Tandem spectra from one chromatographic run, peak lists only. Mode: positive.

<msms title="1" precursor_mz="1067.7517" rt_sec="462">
<mz>553.377 554.378 549.350 556.357 555.368 550.330 549.879 537.401 449.721 552.356 557.386 458.862 495.263 551.344</mz>
<intensity>100.0 36.5 29.0 24.5 23.1 20.0 18.3 16.9 15.9 15.5 15.5 15.2 14.8 14.8</intensity>
</msms>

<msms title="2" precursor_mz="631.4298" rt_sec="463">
<mz>251.093 575.359 167.141 622.740 162.927 193.051 137.057 226.954 460.262 629.913 516.879 269.096 313.272 606.061</mz>
<intensity>100.0 86.8 84.2 80.3 78.9 77.6 64.4 63.2 61.8 61.8 59.2 56.6 56.6 56.6</intensity>
</msms>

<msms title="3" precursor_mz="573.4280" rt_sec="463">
<mz>573.436 240.963 409.157 545.254 531.065 564.759 220.143 222.090 150.949 169.944 185.077 196.940 251.102 283.266</mz>
<intensity>100.0 19.9 10.9 10.9 10.0 9.6 9.4 9.4 9.2 9.2 9.2 9.2 9.0 8.6</intensity>
</msms>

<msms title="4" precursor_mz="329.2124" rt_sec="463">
<mz>164.933 160.929 134.947 162.936 136.938 160.974 190.971 144.930 207.049 108.923 195.070 232.991 118.926 208.976</mz>
<intensity>100.0 59.3 54.9 53.9 51.7 51.7 50.5 48.3 47.2 46.1 46.1 46.1 45.0 45.0</intensity>
</msms>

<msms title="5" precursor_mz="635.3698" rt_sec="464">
<mz>251.093 575.360 537.385 633.414 205.085 234.156 249.110 348.824 294.179 632.447 269.112 122.947 215.066 177.092</mz>
<intensity>100.0 97.8 80.3 78.1 54.0 43.8 42.3 40.9 40.1 38.0 37.2 36.5 35.8 34.3</intensity>
</msms>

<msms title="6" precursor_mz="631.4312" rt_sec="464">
<mz>631.438 572.393 251.091 628.400 278.138 161.100 131.093 629.414 191.063 290.139 472.879 629.108 223.150 273.220</mz>
<intensity>100.0 37.9 33.3 31.1 25.6 23.7 23.3 22.8 22.4 22.4 21.9 21.9 21.5 21.5</intensity>
</msms>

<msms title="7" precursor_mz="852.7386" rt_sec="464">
<mz>143.015 115.019 329.214 337.105 539.414 161.047 187.928 337.165 117.925 248.927 647.482 752.339 330.231 161.028</mz>
<intensity>100.0 48.0 48.0 45.8 38.4 36.2 33.3 31.6 27.7 27.7 27.1 27.1 26.6 26.0</intensity>
</msms>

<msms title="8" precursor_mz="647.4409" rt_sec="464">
<mz>647.449 240.960 130.156 537.385 226.163 441.293 411.142 538.422 135.007 301.817 300.139 347.201 212.062 262.140</mz>
<intensity>100.0 34.1 30.1 29.5 29.0 27.8 27.3 27.3 26.7 26.1 25.6 25.6 23.9 23.3</intensity>
</msms>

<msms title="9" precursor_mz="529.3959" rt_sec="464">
<mz>143.015 225.070 385.227 205.126 433.265 105.001 179.072 115.026 96.054 343.289 482.385 207.060 140.143 151.081</mz>
<intensity>100.0 29.1 23.7 20.9 20.5 19.8 19.4 17.8 17.4 17.4 17.4 17.1 16.7 16.3</intensity>
</msms>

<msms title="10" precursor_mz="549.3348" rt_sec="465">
<mz>549.340 189.052 161.061 225.075 489.323 179.071 226.076 281.141 207.067 299.338 194.026 305.173 105.001 167.074</mz>
<intensity>100.0 97.9 90.6 77.0 71.9 61.9 43.9 43.2 40.3 38.1 37.4 37.4 36.7 36.7</intensity>
</msms>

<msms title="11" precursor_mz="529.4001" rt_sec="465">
<mz>529.406 143.016 225.072 482.383 161.027 133.066 147.049 115.017 246.078 347.220 342.268 447.347 452.045 167.939</mz>
<intensity>100.0 43.0 26.4 18.5 17.8 16.6 16.6 16.2 15.6 15.3 13.7 13.7 13.7 13.1</intensity>
</msms>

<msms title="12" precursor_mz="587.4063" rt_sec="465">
<mz>587.413 584.404 541.412 283.259 552.247 459.323 322.005 311.295 459.404 305.169 282.309 458.206 543.303 113.148</mz>
<intensity>100.0 20.8 19.5 19.1 19.1 18.6 17.8 17.4 16.5 16.1 15.7 15.7 15.3 14.8</intensity>
</msms>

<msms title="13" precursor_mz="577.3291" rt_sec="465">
<mz>240.964 242.960 575.420 271.043 363.240 539.885 216.195 241.957 168.939 345.190 241.108 558.292 186.947 404.194</mz>
<intensity>100.0 37.3 37.3 28.9 26.7 24.4 23.6 22.7 21.3 20.0 19.6 19.6 19.1 19.1</intensity>
</msms>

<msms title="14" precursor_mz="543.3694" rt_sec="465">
<mz>331.103 180.947 182.949 540.384 540.407 541.407 277.225 188.947 220.989 207.069 197.927 238.965 219.974 162.952</mz>
<intensity>100.0 86.0 86.0 74.7 74.7 72.1 68.3 67.1 64.6 63.3 62.0 62.0 60.8 58.2</intensity>
</msms>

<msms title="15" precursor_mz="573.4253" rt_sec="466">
<mz>409.153 240.960 558.269 221.121 571.419 426.678 570.354 178.976 168.936 457.367 505.306 554.691 488.351 403.206</mz>
<intensity>100.0 86.3 60.3 56.2 56.2 54.8 53.4 52.1 50.7 50.7 49.3 49.3 47.9 46.6</intensity>
</msms>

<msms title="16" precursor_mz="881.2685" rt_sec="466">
<mz>471.107 473.104 172.116 472.109 116.053 475.100 474.104 173.118 286.037 128.143 288.035 174.111 268.030 117.056</mz>
<intensity>100.0 76.1 62.4 24.0 18.6 15.0 12.5 11.5 10.7 5.9 4.5 4.4 4.0 3.5</intensity>
</msms>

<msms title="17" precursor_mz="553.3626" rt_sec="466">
<mz>139.076 179.071 185.080 550.641 167.074 551.354 550.334 551.632 198.165 553.367 151.081 187.917 305.174 327.121</mz>
<intensity>100.0 95.5 75.4 71.8 70.0 67.3 56.3 55.5 49.1 47.3 45.5 44.6 44.6 44.6</intensity>
</msms>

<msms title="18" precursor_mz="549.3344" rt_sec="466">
<mz>491.341 133.065 167.068 225.077 549.338 139.078 379.212 547.804 360.167 161.061 546.381 179.070 489.313 371.250</mz>
<intensity>100.0 81.0 73.3 72.4 66.7 65.7 64.7 50.5 49.5 48.6 48.6 47.6 45.7 44.8</intensity>
</msms>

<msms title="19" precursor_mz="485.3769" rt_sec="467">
<mz>485.383 216.930 435.426 429.272 210.026 290.141 427.303 483.327 250.138 429.120 445.253 147.117 149.875 415.342</mz>
<intensity>100.0 14.8 14.5 13.1 12.3 12.3 11.2 10.6 10.3 10.1 9.8 9.5 8.7 8.7</intensity>
</msms>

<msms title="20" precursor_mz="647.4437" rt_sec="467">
<mz>647.444 535.323 537.401 561.415 477.256 165.058 580.389 347.172 577.343 266.138 618.446 643.946 423.206 516.051</mz>
<intensity>100.0 41.7 36.8 34.1 30.2 28.0 27.5 26.9 25.8 25.3 25.3 25.3 24.7 24.7</intensity>
</msms>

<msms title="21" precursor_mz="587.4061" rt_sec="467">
<mz>166.090 584.371 204.952 133.095 265.106 331.198 341.297 319.204 245.108 190.925 256.240 433.298 184.893 301.215</mz>
<intensity>100.0 88.5 84.6 80.8 80.8 75.0 73.1 71.2 69.2 65.4 61.5 61.5 59.6 59.6</intensity>
</msms>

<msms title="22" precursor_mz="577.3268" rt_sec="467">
<mz>240.961 577.330 409.154 575.427 168.936 410.164 228.197 133.053 282.279 242.954 333.208 131.894 271.135 154.946</mz>
<intensity>100.0 51.4 45.2 43.5 41.8 31.6 31.1 27.7 27.1 26.0 24.3 23.7 23.7 23.2</intensity>
</msms>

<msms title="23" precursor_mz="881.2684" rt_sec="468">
<mz>471.106 172.116 473.106 472.109 116.053 475.099 474.105 537.396 286.034 173.120 365.148 371.174 288.043 219.099</mz>
<intensity>100.0 92.7 73.5 44.3 27.2 19.8 12.1 9.8 9.4 8.8 7.0 6.8 6.5 6.2</intensity>
</msms>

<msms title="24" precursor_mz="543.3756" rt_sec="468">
<mz>540.399 180.947 329.110 541.409 146.929 156.142 133.069 240.108 222.990 202.965 235.950 272.011 118.924 155.112</mz>
<intensity>100.0 56.0 53.0 51.5 41.8 41.0 38.8 38.1 37.3 35.8 35.8 35.1 34.3 34.3</intensity>
</msms>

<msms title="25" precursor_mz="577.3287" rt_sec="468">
<mz>240.962 186.945 222.953 242.961 409.147 188.948 575.417 172.931 524.222 575.346 241.957 410.154 151.147 133.088</mz>
<intensity>100.0 38.8 35.0 30.0 30.0 28.1 25.8 17.7 17.3 17.3 16.1 16.1 15.8 15.4</intensity>
</msms>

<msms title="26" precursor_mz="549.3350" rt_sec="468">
<mz>546.396 547.391 549.334 489.311 232.951 154.060 355.078 245.242 133.067 183.065 139.080 305.159 444.901 137.058</mz>
<intensity>100.0 87.1 76.4 65.6 60.2 59.1 54.8 51.6 50.5 50.5 49.5 49.5 49.5 48.4</intensity>
</msms>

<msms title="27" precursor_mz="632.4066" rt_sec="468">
<mz>385.282 402.200 182.807 205.086 526.498 310.320 122.110 358.194 134.935 248.135 323.339 158.963 192.074 308.158</mz>
<intensity>100.0 95.0 90.0 85.0 81.6 80.0 76.7 76.7 73.3 73.3 71.7 70.0 70.0 68.4</intensity>
</msms>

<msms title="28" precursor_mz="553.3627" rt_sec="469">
<mz>550.621 551.352 551.634 551.344 550.359 139.082 550.793 141.096 115.962 203.093 299.057 518.840 149.062 181.067</mz>
<intensity>100.0 46.1 44.0 43.3 42.6 41.8 39.0 36.9 36.2 34.7 34.7 34.7 32.6 31.9</intensity>
</msms>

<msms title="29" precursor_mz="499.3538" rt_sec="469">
<mz>499.358 184.877 497.323 430.341 158.963 446.060 415.269 496.345 496.810 179.083 495.985 293.115 368.215 377.972</mz>
<intensity>100.0 41.8 40.4 36.9 31.9 31.2 28.4 28.4 27.7 27.0 26.2 22.0 22.0 22.0</intensity>
</msms>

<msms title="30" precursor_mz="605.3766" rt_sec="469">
<mz>537.395 538.400 539.402 439.097 602.440 129.992 216.983 231.141 537.185 255.222 348.304 524.431 603.124 603.413</mz>
<intensity>100.0 58.6 36.4 16.2 15.4 13.9 13.1 13.1 12.8 12.6 12.6 12.6 12.6 12.0</intensity>
</msms>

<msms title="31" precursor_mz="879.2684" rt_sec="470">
<mz>471.107 473.109 172.117 286.035 472.114 537.392 116.053 265.961 108.885 171.938 173.122 833.745 474.105 365.135</mz>
<intensity>100.0 86.0 77.5 38.5 27.5 25.0 22.0 17.0 16.5 15.0 13.7 13.2 13.0 12.7</intensity>
</msms>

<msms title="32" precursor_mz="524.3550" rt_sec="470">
<mz>522.596 360.968 143.020 521.518 179.030 254.006 283.269 284.255 457.086 519.389 135.081 184.885 194.057 522.309</mz>
<intensity>100.0 60.4 48.1 45.3 43.4 41.5 40.6 39.6 38.7 38.7 36.8 36.8 36.8 36.8</intensity>
</msms>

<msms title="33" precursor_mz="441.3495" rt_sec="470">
<mz>441.352 109.066 184.888 438.507 141.051 439.477 111.052 118.948 309.167 399.458 132.925 381.338 181.043 236.158</mz>
<intensity>100.0 48.3 44.1 37.3 35.6 34.7 33.1 32.2 30.5 30.5 28.0 28.0 27.1 27.1</intensity>
</msms>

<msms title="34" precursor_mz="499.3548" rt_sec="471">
<mz>499.362 116.108 133.090 107.969 342.275 158.958 184.890 214.136 412.879 417.413 459.331 191.186 496.078 497.311</mz>
<intensity>100.0 30.9 30.3 24.7 24.7 22.5 22.5 20.8 20.8 20.8 20.8 20.2 15.2 14.1</intensity>
</msms>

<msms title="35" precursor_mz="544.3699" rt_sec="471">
<mz>168.929 138.058 161.131 222.990 236.966 143.015 182.933 261.024 235.012 234.955 252.957 470.281 488.294 216.996</mz>
<intensity>100.0 84.7 83.1 81.3 79.7 77.9 76.2 76.2 74.5 72.9 72.9 72.9 71.2 69.5</intensity>
</msms>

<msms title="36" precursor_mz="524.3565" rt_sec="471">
<mz>524.363 522.592 105.065 353.332 283.273 354.246 512.440 521.413 256.935 283.323 300.083 201.115 522.468 184.885</mz>
<intensity>100.0 39.1 35.1 29.9 29.3 27.6 26.4 26.4 24.7 24.7 23.6 21.3 18.4 17.2</intensity>
</msms>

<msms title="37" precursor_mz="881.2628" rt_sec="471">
<mz>471.106 473.106 172.116 116.053 474.103 371.163 475.103 472.107 537.385 128.145 708.430 523.260 670.946 838.095</mz>
<intensity>100.0 84.2 77.1 73.1 48.8 43.4 29.4 24.4 20.1 18.3 16.8 16.1 16.1 16.1</intensity>
</msms>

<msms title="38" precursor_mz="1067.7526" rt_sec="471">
<mz>554.368 537.394 550.353 553.365 555.360 549.332 551.414 215.946 259.850 184.068 227.233 265.955 212.079 383.276</mz>
<intensity>100.0 97.3 96.3 83.5 69.7 68.8 49.5 45.9 44.9 44.0 44.0 44.0 40.4 40.4</intensity>
</msms>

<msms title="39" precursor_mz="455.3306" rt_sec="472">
<mz>455.333 140.145 391.298 172.094 331.173 267.129 109.101 410.457 190.978 409.332 395.245 453.315 173.073 355.041</mz>
<intensity>100.0 26.6 25.7 21.5 21.1 17.7 17.3 17.3 16.9 16.9 16.0 15.6 14.8 14.8</intensity>
</msms>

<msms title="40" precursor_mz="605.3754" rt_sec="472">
<mz>537.390 538.393 603.411 539.397 391.222 179.003 371.093 594.150 539.738 143.015 175.956 603.457 369.209 603.468</mz>
<intensity>100.0 53.5 26.4 20.1 17.2 12.9 12.0 11.8 11.1 10.9 10.9 10.9 10.5 10.3</intensity>
</msms>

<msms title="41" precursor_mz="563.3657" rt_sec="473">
<mz>561.394 376.341 126.148 393.238 516.485 179.062 194.046 229.139 383.838 158.968 327.144 281.301 239.082 515.364</mz>
<intensity>100.0 66.3 55.4 49.4 49.4 47.0 45.8 45.8 43.4 42.2 41.0 39.8 38.6 38.6</intensity>
</msms>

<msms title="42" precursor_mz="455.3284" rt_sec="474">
<mz>455.332 354.112 359.182 185.896 129.059 323.264 186.904 160.001 385.169 184.880 398.266 350.905 185.121 225.013</mz>
<intensity>100.0 27.5 26.3 25.7 24.6 24.6 21.1 18.7 18.7 18.1 17.0 16.4 14.6 11.7</intensity>
</msms>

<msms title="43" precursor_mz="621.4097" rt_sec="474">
<mz>240.960 621.419 242.958 579.336 577.342 170.939 411.144 168.940 537.396 241.963 578.345 224.939 578.334 410.152</mz>
<intensity>100.0 87.9 63.7 58.0 56.1 38.9 33.2 30.4 29.9 27.9 22.8 22.0 20.6 18.3</intensity>
</msms>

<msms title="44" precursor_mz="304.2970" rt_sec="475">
<mz>212.238 213.243 208.090 98.962 167.058 234.131 233.733 259.228</mz>
<intensity>100.0 52.9 50.6 44.8 44.8 41.4 5.7 5.7</intensity>
</msms>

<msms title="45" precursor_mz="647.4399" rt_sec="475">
<mz>647.449 644.414 586.399 643.919 472.269 280.153 535.330 559.060 232.147 181.089 537.406 567.245 416.231 536.307</mz>
<intensity>100.0 57.7 34.9 32.3 31.2 22.4 21.7 21.7 21.0 19.8 19.8 19.5 18.0 18.0</intensity>
</msms>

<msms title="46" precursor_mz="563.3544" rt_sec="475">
<mz>197.082 151.073 503.327 561.404 179.071 561.316 239.095 504.340 560.393 448.273 369.214 392.212 198.077 505.472</mz>
<intensity>100.0 82.5 45.7 44.5 42.9 35.5 29.8 28.6 27.0 24.9 22.9 22.5 22.0 21.2</intensity>
</msms>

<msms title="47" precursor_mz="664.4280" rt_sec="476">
<mz>226.956 311.302 537.392 662.459 660.916 632.588 215.148 354.344 662.360 599.401 193.049 329.032 662.504 275.109</mz>
<intensity>100.0 97.8 77.5 77.5 71.9 69.7 60.7 57.3 57.3 56.2 51.7 51.7 49.4 48.3</intensity>
</msms>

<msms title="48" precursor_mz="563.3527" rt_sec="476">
<mz>179.072 151.074 197.076 561.395 560.383 134.070 448.271 561.459 503.322 449.279 501.377 554.968 180.069 364.877</mz>
<intensity>100.0 91.0 88.2 79.2 63.9 57.6 56.9 56.2 50.7 49.3 38.9 36.1 34.7 32.7</intensity>
</msms>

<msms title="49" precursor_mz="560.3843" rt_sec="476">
<mz>197.083 558.385 448.264 179.067 151.075 446.258 198.087 140.140 502.393 283.142 372.962 389.247 236.146 512.247</mz>
<intensity>100.0 86.9 68.8 51.9 46.2 46.2 42.5 36.9 35.6 34.4 34.4 34.4 33.8 31.9</intensity>
</msms>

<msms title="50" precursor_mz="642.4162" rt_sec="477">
<mz>283.264 584.389 640.426 244.135 376.210 371.146 296.155 569.850 330.214 414.264 130.158 274.148 285.266 284.268</mz>
<intensity>100.0 66.7 65.6 63.6 62.6 54.5 52.5 51.5 50.5 50.5 47.5 47.5 47.5 44.4</intensity>
</msms>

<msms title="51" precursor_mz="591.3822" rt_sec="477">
<mz>591.383 589.407 588.431 367.129 253.860 435.314 137.099 433.066 487.314 539.432 462.262 538.402 561.420 184.904</mz>
<intensity>100.0 42.6 28.1 25.0 21.9 21.1 20.6 20.6 18.4 18.4 17.5 17.1 17.1 16.7</intensity>
</msms>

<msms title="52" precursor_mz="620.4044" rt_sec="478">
<mz>620.409 240.959 577.337 242.957 409.150 617.471 170.935 578.337 410.150 617.434 186.948 579.325 411.137 617.323</mz>
<intensity>100.0 35.7 30.0 19.9 15.0 12.7 12.2 12.0 10.8 10.8 10.4 10.0 9.8 9.8</intensity>
</msms>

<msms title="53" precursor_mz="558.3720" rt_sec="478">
<mz>446.249 500.366 388.247 446.244 181.127 236.130 319.188 448.273 254.140 555.357 386.220 179.074 483.774 334.129</mz>
<intensity>100.0 95.2 91.3 90.3 88.4 70.9 70.9 68.0 62.2 60.2 59.2 56.3 56.3 55.4</intensity>
</msms>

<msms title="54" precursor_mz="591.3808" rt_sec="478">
<mz>591.387 310.309 479.263 447.237 545.371 529.947 487.326 461.278 462.249 589.453 589.416 445.278 588.405 363.297</mz>
<intensity>100.0 26.6 25.2 23.4 23.4 23.0 21.6 21.2 20.7 20.7 19.8 18.5 17.6 17.1</intensity>
</msms>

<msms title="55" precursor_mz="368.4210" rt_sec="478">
<mz>368.426 323.163 261.138 366.334 320.089 282.292 311.165 366.174 156.125 352.177 254.853 136.887 281.690 172.881</mz>
<intensity>100.0 20.4 18.7 17.9 16.6 16.2 16.2 14.5 14.0 12.8 11.5 11.1 9.8 3.8</intensity>
</msms>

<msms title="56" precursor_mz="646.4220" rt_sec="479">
<mz>646.430 590.408 642.918 526.383 223.098 586.405 244.131 535.318 644.418 190.156 643.469 474.287 643.424 234.145</mz>
<intensity>100.0 47.4 34.6 31.1 29.7 29.7 27.9 27.9 22.7 21.8 21.5 21.2 19.8 19.5</intensity>
</msms>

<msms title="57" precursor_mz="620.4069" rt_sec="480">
<mz>620.407 240.962 409.146 577.337 579.332 242.960 411.144 617.485 617.447 605.012 537.390 580.331 170.937 618.452</mz>
<intensity>100.0 87.1 76.7 73.3 48.8 43.8 36.3 35.8 28.8 28.3 27.1 24.2 22.9 22.5</intensity>
</msms>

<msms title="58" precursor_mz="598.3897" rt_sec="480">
<mz>598.398 329.247 595.365 294.924 463.148 517.743 184.888 559.083 114.078 175.972 596.388 511.391 521.345 591.082</mz>
<intensity>100.0 6.5 5.9 5.4 4.5 4.4 3.8 3.8 3.7 3.7 3.7 3.6 3.6 3.6</intensity>
</msms>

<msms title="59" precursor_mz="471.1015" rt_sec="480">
<mz>172.117 116.052 153.055 171.063 117.057 173.114 125.059 162.945 135.046 111.886 142.951 136.052 129.992 270.022</mz>
<intensity>100.0 29.3 24.0 21.4 18.8 17.2 16.4 11.0 10.8 10.6 10.4 10.2 9.8 9.4</intensity>
</msms>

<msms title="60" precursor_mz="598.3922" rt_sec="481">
<mz>598.401 594.669 346.801 284.856 553.345 186.151 210.081 466.767 168.918 184.890 226.963 107.965 469.247 538.388</mz>
<intensity>100.0 9.3 8.5 7.7 7.6 7.4 7.1 7.1 7.0 6.8 6.8 6.7 6.7 6.7</intensity>
</msms>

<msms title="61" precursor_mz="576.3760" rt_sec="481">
<mz>576.383 240.959 242.955 411.134 116.143 573.381 217.094 243.978 123.112 466.259 295.054 387.344 122.092 499.520</mz>
<intensity>100.0 14.4 8.6 8.5 7.0 6.1 6.0 6.0 5.8 5.8 5.7 5.7 5.3 5.3</intensity>
</msms>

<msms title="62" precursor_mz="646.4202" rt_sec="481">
<mz>216.136 643.418 644.392 151.135 234.143 125.066 317.177 365.182 305.226 161.133 385.220 447.263 474.283 242.126</mz>
<intensity>100.0 52.6 52.6 50.9 50.9 50.0 47.4 47.4 46.6 44.8 44.8 44.8 44.8 43.1</intensity>
</msms>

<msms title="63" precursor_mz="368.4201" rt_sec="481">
<mz>368.425 366.126 185.112 282.269 184.882 155.132 222.138 296.252 211.263 268.259 324.336 121.107</mz>
<intensity>100.0 9.5 9.3 9.1 8.6 8.4 7.7 7.2 7.0 6.0 5.6 4.7</intensity>
</msms>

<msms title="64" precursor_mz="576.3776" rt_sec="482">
<mz>576.385 240.961 574.365 242.958 222.951 537.478 184.888 320.232 159.121 573.426 253.144 346.795 337.264 297.318</mz>
<intensity>100.0 11.9 10.4 9.6 8.4 6.3 5.4 5.3 5.2 5.2 4.9 4.8 4.7 4.6</intensity>
</msms>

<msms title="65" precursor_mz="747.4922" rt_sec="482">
<mz>709.383 205.084 251.093 745.486 687.477 693.326 635.388 575.355 233.076 710.380 576.346 262.210 463.231 744.517</mz>
<intensity>100.0 70.5 67.0 64.5 47.0 43.5 42.0 40.5 38.0 37.5 37.0 33.5 33.5 33.5</intensity>
</msms>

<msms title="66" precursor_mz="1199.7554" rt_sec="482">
<mz>921.576 537.394 265.954 899.591 104.134 388.139 219.172 431.903 685.407 135.000 847.572 1196.073 213.944 294.128</mz>
<intensity>100.0 72.5 71.0 71.0 68.1 65.2 60.9 58.0 58.0 56.5 56.5 56.5 55.1 55.1</intensity>
</msms>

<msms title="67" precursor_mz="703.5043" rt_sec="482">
<mz>479.262 537.403 598.421 699.964 226.949 592.404 209.127 504.765 700.159 288.972 329.237 537.359 177.093 256.830</mz>
<intensity>100.0 98.4 98.4 96.9 86.0 81.2 78.1 76.6 75.0 68.8 68.8 68.8 65.6 65.6</intensity>
</msms>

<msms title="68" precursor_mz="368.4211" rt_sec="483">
<mz>324.328 366.198 334.117 184.882 352.155 323.811 337.172 346.843</mz>
<intensity>100.0 97.5 92.5 82.5 80.0 75.0 25.0 12.5</intensity>
</msms>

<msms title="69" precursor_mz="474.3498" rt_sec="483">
<mz>153.053 173.118 172.114 116.051 125.064 185.112 362.227 472.386 233.085 362.925 253.188 99.043 471.318 366.651</mz>
<intensity>100.0 80.0 79.2 71.9 71.9 46.7 44.4 38.5 37.8 37.0 36.3 35.5 35.5 34.8</intensity>
</msms>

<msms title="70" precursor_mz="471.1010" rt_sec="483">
<mz>116.054 172.115 128.147 232.095 173.122 362.225 286.033 336.252 129.985 321.223 330.148 385.182 107.967 136.847</mz>
<intensity>100.0 85.9 30.3 28.1 25.3 23.4 16.2 16.2 15.0 14.7 14.4 14.4 13.7 13.7</intensity>
</msms>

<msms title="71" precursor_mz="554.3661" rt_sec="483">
<mz>554.372 391.284 171.080 333.211 551.625 235.210 236.926 405.227 463.268 421.256 528.285 552.372 206.127 245.024</mz>
<intensity>100.0 24.5 10.7 9.2 9.2 8.7 8.2 8.2 8.2 8.1 8.1 8.1 7.9 7.9</intensity>
</msms>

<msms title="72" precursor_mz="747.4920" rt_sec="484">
<mz>747.493 709.381 251.092 205.085 710.382 575.347 687.477 554.401 688.506 745.558 693.337 265.184 463.225 147.110</mz>
<intensity>100.0 64.3 59.2 54.5 34.2 29.5 28.8 27.3 23.8 21.6 18.8 18.5 18.5 18.2</intensity>
</msms>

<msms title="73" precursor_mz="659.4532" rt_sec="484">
<mz>659.463 443.319 353.215 487.331 417.277 599.452 213.124 290.168 175.956 135.123 221.106 200.954 374.174 179.115</mz>
<intensity>100.0 88.9 86.7 80.0 73.3 73.3 72.2 65.6 62.2 57.8 57.8 56.7 56.7 55.6</intensity>
</msms>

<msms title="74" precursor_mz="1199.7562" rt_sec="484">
<mz>1199.769 219.173 537.403 167.197 197.977 733.396 205.120 219.116 216.933 367.184 1026.753 426.160 329.241 563.248</mz>
<intensity>100.0 18.7 13.1 12.2 12.2 12.2 12.0 11.6 11.3 10.9 10.7 10.0 9.8 9.8</intensity>
</msms>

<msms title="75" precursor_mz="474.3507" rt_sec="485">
<mz>116.051 172.118 363.239 472.339 361.196 305.131 173.111 364.243 250.071 143.089 173.022 156.011 300.998 360.212</mz>
<intensity>100.0 69.2 47.6 42.7 40.6 39.5 37.8 32.4 28.6 28.1 28.1 26.5 26.5 26.0</intensity>
</msms>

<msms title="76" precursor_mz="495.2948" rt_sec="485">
<mz>255.136 232.818 275.862 249.047 301.133 406.241 308.796 375.159 439.322 271.316 96.969 462.686 493.325 149.113</mz>
<intensity>100.0 94.8 89.6 77.6 77.6 77.6 75.9 75.9 74.1 70.7 69.0 69.0 67.2 65.5</intensity>
</msms>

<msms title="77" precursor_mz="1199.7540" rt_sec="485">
<mz>1199.771 219.177 921.572 205.113 564.244 220.176 320.179 226.942 265.969 590.018 571.847 247.892 909.648 535.059</mz>
<intensity>100.0 17.4 10.8 8.8 7.9 7.7 7.4 7.1 6.8 6.8 6.7 6.4 6.4 6.2</intensity>
</msms>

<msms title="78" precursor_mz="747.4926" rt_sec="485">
<mz>747.502 709.378 711.392 687.483 413.260 291.084 205.084 710.374 689.488 744.554 282.142 251.089 269.105 745.540</mz>
<intensity>100.0 79.4 52.3 49.5 48.6 36.9 36.5 35.1 34.1 32.7 32.3 31.8 31.3 31.3</intensity>
</msms>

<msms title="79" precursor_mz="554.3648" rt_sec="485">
<mz>552.378 552.625 552.863 282.814 551.629 151.171 177.107 284.259 331.151 551.349 200.867 377.218 216.924 271.270</mz>
<intensity>100.0 89.5 81.6 73.7 73.7 68.4 68.4 64.5 64.5 61.9 59.2 57.9 56.6 56.6</intensity>
</msms>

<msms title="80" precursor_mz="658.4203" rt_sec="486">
<mz>246.148 486.276 228.142 274.143 292.156 598.411 150.128 374.166 247.148 219.143 310.163 293.157 599.425 538.403</mz>
<intensity>100.0 60.7 58.1 56.4 53.8 53.0 40.6 36.3 35.9 34.6 34.2 32.0 31.6 29.0</intensity>
</msms>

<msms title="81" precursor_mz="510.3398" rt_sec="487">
<mz>510.341 122.098 123.101 144.079 381.821 146.170 508.576 124.086 508.295 172.117 336.805 413.273 495.299 507.170</mz>
<intensity>100.0 82.2 29.4 28.9 28.9 28.3 26.7 24.4 23.3 22.8 22.8 22.8 22.8 22.8</intensity>
</msms>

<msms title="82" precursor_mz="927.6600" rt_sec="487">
<mz>537.398 538.398 413.270 539.397 272.205 537.461 642.469 521.969 386.255 511.464 161.060 535.953 916.728 535.819</mz>
<intensity>100.0 59.5 17.1 13.0 11.7 11.1 11.1 10.7 10.3 9.9 9.7 9.7 9.7 9.5</intensity>
</msms>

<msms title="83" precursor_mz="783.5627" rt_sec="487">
<mz>413.265 391.285 301.141 414.274 394.306 393.293 392.283 607.125 144.072 151.166 107.053 279.165 172.120 376.941</mz>
<intensity>100.0 64.5 53.7 36.2 25.7 25.4 22.2 18.1 15.7 15.5 14.6 14.6 14.3 14.3</intensity>
</msms>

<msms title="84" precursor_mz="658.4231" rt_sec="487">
<mz>292.160 228.136 274.143 229.153 599.414 246.145 201.129 314.135 486.291 310.171 183.111 598.407 164.075 293.159</mz>
<intensity>100.0 91.1 90.5 64.6 63.2 62.6 60.5 60.5 59.2 56.5 55.8 53.8 50.3 43.5</intensity>
</msms>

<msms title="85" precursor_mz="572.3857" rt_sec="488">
<mz>202.125 248.130 266.136 512.374 460.269 400.253 230.120 317.175 220.138 513.370 289.125 175.112 461.266 570.792</mz>
<intensity>100.0 83.9 60.8 59.2 45.9 42.4 33.5 30.7 28.5 26.0 25.3 25.0 22.2 19.3</intensity>
</msms>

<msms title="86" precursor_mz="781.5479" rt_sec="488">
<mz>413.267 391.284 392.289 393.298 122.096 414.270 301.147 779.516 302.153 352.802 129.986 413.855 184.891 301.209</mz>
<intensity>100.0 55.7 20.8 19.5 18.8 17.8 17.1 10.5 9.9 9.9 9.0 9.0 8.6 8.5</intensity>
</msms>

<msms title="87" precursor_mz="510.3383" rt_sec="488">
<mz>510.339 149.023 207.109 172.117 226.253 116.051 129.999 379.801 177.112 465.186 316.837 394.363 507.327 398.195</mz>
<intensity>100.0 68.0 64.1 61.5 61.5 56.4 56.4 56.4 55.1 52.6 51.3 51.3 51.3 50.0</intensity>
</msms>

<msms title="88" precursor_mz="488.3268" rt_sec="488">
<mz>129.990 342.261 390.846 122.099 132.989 311.274 158.968 236.134 178.078 249.060 481.252 199.094 429.710 357.152</mz>
<intensity>100.0 98.1 92.5 83.0 83.0 83.0 75.5 71.7 69.8 69.8 69.8 67.9 67.9 66.1</intensity>
</msms>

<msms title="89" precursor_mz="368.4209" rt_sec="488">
<mz>368.424 127.037 99.045 338.193 309.129 185.888 201.932 324.320 239.128 184.885 326.194 198.218 268.259</mz>
<intensity>100.0 33.1 16.1 16.1 13.2 12.9 11.7 11.0 10.4 10.1 9.8 9.5 6.6</intensity>
</msms>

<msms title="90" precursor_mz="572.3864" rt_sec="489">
<mz>572.394 460.270 400.249 266.141 248.131 512.371 202.126 288.123 230.121 348.145 175.114 174.130 513.378 220.132</mz>
<intensity>100.0 46.2 33.8 27.3 26.6 18.7 17.7 15.7 13.3 12.4 11.6 10.7 10.6 8.9</intensity>
</msms>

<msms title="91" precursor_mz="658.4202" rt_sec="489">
<mz>658.426 598.408 312.301 274.146 228.137 246.149 372.448 599.406 572.381 486.282 292.166 599.423 247.139 147.081</mz>
<intensity>100.0 53.1 45.9 39.7 37.6 35.1 35.1 35.1 34.5 34.0 33.0 31.4 30.9 27.8</intensity>
</msms>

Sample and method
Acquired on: maXis
Method: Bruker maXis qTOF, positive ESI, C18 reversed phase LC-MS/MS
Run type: standard
Material: natural product library compound MLS001140855
Data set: NIH Natural Products Library
Accession: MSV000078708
